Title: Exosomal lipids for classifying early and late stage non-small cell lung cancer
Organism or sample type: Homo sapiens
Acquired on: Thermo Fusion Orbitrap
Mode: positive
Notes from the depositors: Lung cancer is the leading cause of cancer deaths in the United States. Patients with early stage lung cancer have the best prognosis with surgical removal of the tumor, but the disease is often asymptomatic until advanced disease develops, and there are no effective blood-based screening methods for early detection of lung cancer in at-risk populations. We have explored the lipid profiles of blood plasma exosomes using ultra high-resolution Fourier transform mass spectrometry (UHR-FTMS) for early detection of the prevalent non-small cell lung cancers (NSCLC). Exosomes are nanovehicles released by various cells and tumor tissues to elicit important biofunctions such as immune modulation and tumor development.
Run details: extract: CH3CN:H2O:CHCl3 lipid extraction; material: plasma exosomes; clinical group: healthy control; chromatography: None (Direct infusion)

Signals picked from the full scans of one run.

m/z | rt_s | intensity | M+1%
883.772 | 513 | 9.2e4 | -
863.789 | 513 | 6.7e4 | -
684.614 | 513 | 6.2e4 | -
605.357 | 513 | 5.8e4 | -
188.128 | 513 | 5.7e4 | -
482.405 | 518 | 7.6e4 | -
340.357 | 518 | 6.8e4 | -
582.420 | 518 | 5.7e4 | -
626.448 | 518 | 5.5e4 | -
438.379 | 518 | 5.5e4 | -
300.202 | 524 | 5.0e5 | -
900.801 | 529 | 4.9e5 | -
421.329 | 529 | 6.0e4 | -
687.442 | 534 | 6.9e4 | -
812.616 | 551 | 2.1e5 | -
281.175 | 551 | 7.8e4 | -
860.770 | 551 | 5.8e4 | -
223.096 | 551 | 5.3e4 | -
214.253 | 551 | 5.3e4 | -
828.713 | 556 | 7.1e4 | -
858.760 | 556 | 6.5e4 | -
701.410 | 556 | 5.4e4 | -
812.616 | 567 | 1.9e5 | -
896.828 | 583 | 8.3e4 | -
562.343 | 583 | 7.6e4 | -
674.672 | 583 | 7.5e4 | -
540.535 | 583 | 6.8e4 | -
203.143 | 583 | 5.8e4 | -
834.601 | 583 | 5.2e4 | -
785.653 | 583 | 5.1e4 | -
786.601 | 588 | 1.4e6 | -
874.786 | 588 | 1.0e6 | -
900.801 | 588 | 4.8e5 | -
257.247 | 588 | 9.0e4 | -
614.572 | 588 | 7.1e4 | -
295.190 | 588 | 6.4e4 | -
614.484 | 588 | 5.5e4 | -
684.614 | 588 | 5.5e4 | -
606.370 | 604 | 5.9e4 | -
